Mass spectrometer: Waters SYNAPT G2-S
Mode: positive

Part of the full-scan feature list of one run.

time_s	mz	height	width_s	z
958	821.7483	1.0e3	28	-
958	250.9415	6.8e2	69	-
958	265.0197	6.4e2	147	-
958	829.7331	6.1e2	45	-
958	802.6321	6.1e2	42	-
958	311.2035	3.7e2	24	-
958	402.9812	3.0e2	69	-
963	836.7512	1.5e3	24	-
963	843.7332	9.2e2	25	1
963	208.0327	5.7e2	203	-
963	828.7088	5.5e2	25	-
963	192.9802	5.1e2	139	-
963	758.5684	4.4e2	28	-
967	829.7174	1.2e3	25	1
967	223.0634	1.1e3	85	-
967	328.9620	9.1e2	57	-
967	605.5437	8.8e2	85	-
967	301.0033	6.9e2	52	-
967	457.2698	6.3e2	134	-
967	565.5140	5.9e2	53	-
967	828.7194	5.7e2	57	-
967	224.0615	5.3e2	57	-
967	538.4881	5.1e2	37	-
967	523.5991	4.4e2	81	-
967	223.2157	3.1e2	25	-
971	599.5019	5.6e2	70	-
971	737.6383	4.4e2	42	-
971	351.0990	3.7e2	28	-
975	604.5348	1.3e3	110	-
975	760.5738	6.8e2	45	-
975	290.1732	6.7e2	65	-
975	811.7631	6.0e2	25	-
975	761.7323	4.8e2	20	-
975	195.1138	4.1e2	93	-
979	358.0125	9.2e2	101	-
979	373.0619	6.3e2	109	-
979	173.0786	5.0e2	219	-
979	296.2947	4.1e2	52	-
979	607.5656	3.0e2	33	-
979	846.6652	2.8e2	28	-
983	297.2170	1.1e3	219	-
983	371.0996	1.1e3	89	1
983	579.5324	8.3e2	37	-
983	237.1598	7.8e2	77	-
983	345.9886	5.1e2	102	-
983	696.6456	4.8e2	94	-
983	247.1801	4.4e2	52	-
987	522.5957	1.1e3	77	-
987	164.1072	5.7e2	97	-
987	401.9829	5.2e2	40	-
987	369.3508	3.9e2	142	-
992	519.1362	1.0e3	117	-
992	138.0913	9.8e2	114	-
992	191.0007	6.9e2	155	-
992	294.2071	6.7e2	25	-
992	261.1964	6.4e2	57	-
992	238.1805	6.2e2	178	-
992	252.1946	5.6e2	37	-
992	750.5150	5.2e2	28	-
992	174.0908	4.9e2	62	-
992	789.6273	4.8e2	37	-
992	766.6778	4.2e2	37	-
992	282.2054	3.9e2	37	-
995	195.1569	1.2e3	244	-
995	152.1071	9.8e2	199	-
995	751.2157	7.5e2	32	-
995	170.1367	6.8e2	94	-
995	820.7455	6.0e2	57	-
995	399.2524	5.2e2	37	-
995	179.1182	4.5e2	94	-
995	153.0908	4.2e2	32	-
995	283.0304	4.1e2	64	-
995	846.6900	3.9e2	32	-
1000	102.0915	1.1e3	158	-
1000	602.5199	7.8e2	117	-
1000	489.0562	6.9e2	40	-
1000	429.0799	6.8e2	24	-
1000	418.0340	6.6e2	167	-
1000	540.4430	5.2e2	57	-
1000	280.0955	4.9e2	28	-
1000	792.6661	4.7e2	94	-
1000	835.5945	3.2e2	40	-
1000	344.0153	2.8e2	33	-
1003	823.7571	1.5e3	33	-
1003	786.5963	8.8e2	196	-
1003	504.1052	8.4e2	208	-
1003	556.4453	7.1e2	60	-
1003	307.2019	6.4e2	232	-
1003	223.0274	6.3e2	158	-
1003	764.5378	6.2e2	42	-
1003	711.2051	5.9e2	158	-
1003	181.1583	5.7e2	42	-
1003	311.2054	5.5e2	37	-
1003	837.7516	5.2e2	33	-
1003	758.5644	4.9e2	25	-
1003	147.0653	4.8e2	53	-
1003	644.4929	4.8e2	42	-
1003	331.2079	4.7e2	69	-
1003	248.0596	4.6e2	24	-
1003	299.0436	3.3e2	42	-
